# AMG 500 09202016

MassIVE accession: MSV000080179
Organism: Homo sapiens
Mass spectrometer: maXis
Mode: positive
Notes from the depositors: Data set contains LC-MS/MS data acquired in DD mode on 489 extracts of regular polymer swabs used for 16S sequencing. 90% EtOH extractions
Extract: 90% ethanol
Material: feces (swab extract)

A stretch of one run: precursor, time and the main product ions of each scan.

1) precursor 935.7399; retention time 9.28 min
strong (>30%): 283.262
medium (5-30%): 255.232 284.265 311.293
weak (<5%): 256.236 285.272 312.296 327.288 415.340

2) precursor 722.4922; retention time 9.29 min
strong (>30%): 327.078 439.205 495.267 663.456 664.461
medium (5-30%): 251.047 383.141 440.208 496.274 551.332 552.333 607.392 608.397 665.462 685.439
weak (<5%): 147.118 307.111 312.300 328.081 363.164 384.142 441.209 497.276 609.396 663.307 663.355 666.474 686.440

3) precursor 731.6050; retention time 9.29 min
strong (>30%): 227.201 255.232 283.264 311.294
medium (5-30%): 228.204 284.264 312.301 687.438
weak (<5%): 89.059 138.102 167.075 215.107 228.147 256.235 258.216 282.159 313.302 314.317 383.153 495.251 663.473 685.432 686.434 687.685 727.939 728.453 728.510 729.514

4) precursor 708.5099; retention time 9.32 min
strong (>30%): 439.203 495.265 663.449 664.460
medium (5-30%): 165.092 251.043 327.070 363.164 383.138 439.087 440.204 441.199 496.267 551.332 552.332 553.333 607.394 608.396 665.466 666.463 705.528 708.506
weak (<5%): 95.084 328.081 358.985 384.150 575.378 609.382

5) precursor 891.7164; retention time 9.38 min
strong (>30%): 283.263
medium (5-30%): 255.232 284.266 311.294
weak (<5%): 256.233 285.270 312.301 327.289

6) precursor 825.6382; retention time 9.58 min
strong (>30%): 825.643
weak (<5%): 283.265 284.264 570.404 598.430 821.699 822.646 823.691

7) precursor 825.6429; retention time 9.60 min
strong (>30%): 825.643
weak (<5%): 283.262 284.265 821.692 822.684

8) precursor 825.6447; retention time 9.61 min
strong (>30%): 825.642
weak (<5%): 283.264 284.271 821.691 822.698

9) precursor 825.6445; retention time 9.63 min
strong (>30%): 825.643
weak (<5%): 255.233 283.264 284.265 309.273 311.287 618.376 649.624 659.581 756.645 782.256 821.704 822.631 823.691

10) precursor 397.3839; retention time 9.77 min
strong (>30%): 397.386
medium (5-30%): 95.088 97.094 109.099 119.088 135.116 147.115 148.122 149.132 161.135 162.135 175.145 179.177 191.172 201.186 207.214 215.184 218.203 219.202 243.209 257.228 261.268 277.286 285.263 289.285 315.310 395.321

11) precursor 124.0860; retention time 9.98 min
strong (>30%): 124.087
medium (5-30%): 123.086 123.963

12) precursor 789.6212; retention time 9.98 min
strong (>30%): 789.622
weak (<5%): 297.287 309.281 310.281 507.364 785.663 787.688

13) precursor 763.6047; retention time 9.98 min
strong (>30%): 309.278 763.607
weak (<5%): 83.085 85.055 115.115 121.101 151.069 153.027 165.093 167.064 170.106 197.088 226.985 248.180 256.263 261.162 283.267 284.260 309.227 310.276 448.416 507.355 601.482 748.582 760.670 761.480 761.519 761.677

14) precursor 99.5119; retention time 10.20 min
strong (>30%): 97.009 98.004
medium (5-30%): 74.930 87.002 88.003 96.010

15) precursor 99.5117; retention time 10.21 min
strong (>30%): 97.009
medium (5-30%): 87.004 88.003 96.008 98.005
weak (<5%): 74.937 78.997 92.944 96.922 96.967

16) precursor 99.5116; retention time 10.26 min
strong (>30%): 87.004 96.008 97.010
medium (5-30%): 88.004 88.022 90.947 98.009
weak (<5%): 78.001 78.007 78.996 87.075 88.998 92.944 95.897

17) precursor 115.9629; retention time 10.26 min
strong (>30%): 74.937 92.947 115.963
medium (5-30%): 101.002 110.958
weak (<5%): 90.945 91.948 91.966 92.001 93.952 102.944 103.951 104.009 109.959

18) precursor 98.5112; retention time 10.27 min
strong (>30%): 87.003 96.009
medium (5-30%): 78.000 86.005 90.945 95.012 97.009
weak (<5%): 74.953 88.952 96.079 96.103

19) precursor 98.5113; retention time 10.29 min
strong (>30%): 87.003 96.008
medium (5-30%): 86.002 95.011
weak (<5%): 77.998 90.946 95.029 97.005

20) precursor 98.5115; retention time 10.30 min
strong (>30%): 87.004 96.009
medium (5-30%): 78.000 86.007 88.017 88.952 95.010
weak (<5%): 90.947

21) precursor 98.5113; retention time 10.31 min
strong (>30%): 87.001 96.007
medium (5-30%): 78.002 88.003 90.947 95.956

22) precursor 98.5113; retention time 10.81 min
strong (>30%): 87.004 96.009
medium (5-30%): 77.999 90.948

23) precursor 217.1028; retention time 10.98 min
strong (>30%): 217.100
medium (5-30%): 107.950 112.975 113.962 128.946 133.928 146.966 147.992 149.994 166.933 175.980 182.968 193.002 193.959

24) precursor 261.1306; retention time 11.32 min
strong (>30%): 261.130
medium (5-30%): 149.069 162.972 187.029 212.990 247.114 249.905 253.164 254.895 254.957 259.114
weak (<5%): 170.934

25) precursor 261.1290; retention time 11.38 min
strong (>30%): 261.130
medium (5-30%): 95.060 173.079 204.950 214.910 214.995 240.929 249.907 259.127

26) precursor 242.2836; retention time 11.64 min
strong (>30%): 242.283
medium (5-30%): 85.100

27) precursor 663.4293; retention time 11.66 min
strong (>30%): 663.430
weak (<5%): 93.069 117.091 128.061 138.138 149.133 165.093 166.089 177.106 184.074 227.197 259.072 262.251 279.174 283.178 309.185 367.131 380.329 415.250 463.249 495.005 497.234 524.488 645.310 660.413 661.384 661.421 661.453

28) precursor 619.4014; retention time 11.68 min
strong (>30%): 619.400
medium (5-30%): 187.148 453.216
weak (<5%): 81.070 86.096 89.061 121.100 125.089 131.084 131.959 133.083 149.134 175.127 228.200 246.918 272.230 341.212 344.228 371.221 372.236 452.217 454.140 454.214 583.340 595.288 616.444 617.516 617.551

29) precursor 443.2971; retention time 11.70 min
strong (>30%): 443.296
medium (5-30%): 89.059 205.197 267.178 302.978
weak (<5%): 121.027 122.050 147.114 279.174 361.337 365.181 365.984 382.324 385.313 399.161 418.202 423.313 428.414 440.423 441.217 441.262

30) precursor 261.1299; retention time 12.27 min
strong (>30%): 261.128
medium (5-30%): 147.075 161.094 207.938 243.134
weak (<5%): 206.927

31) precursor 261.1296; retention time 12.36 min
strong (>30%): 261.126
medium (5-30%): 204.071 209.889 250.912

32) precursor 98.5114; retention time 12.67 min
strong (>30%): 87.004 96.009
medium (5-30%): 85.998 88.007 94.998

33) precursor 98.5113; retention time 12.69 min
strong (>30%): 87.003 96.007 97.008
medium (5-30%): 86.006 88.956 94.008 95.011 96.108

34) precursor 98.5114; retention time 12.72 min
strong (>30%): 87.003 88.004 96.009
medium (5-30%): 78.004 86.003 88.951 92.997 97.004

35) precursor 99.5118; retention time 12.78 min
strong (>30%): 87.003 96.010 97.009
medium (5-30%): 74.937 81.919 88.002 92.953 93.000 98.006
weak (<5%): 88.040 90.943

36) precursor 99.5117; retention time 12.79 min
strong (>30%): 87.004 96.008 97.009
medium (5-30%): 77.999 88.004 88.023 90.948
weak (<5%): 88.951 92.946 93.960 96.074 97.034
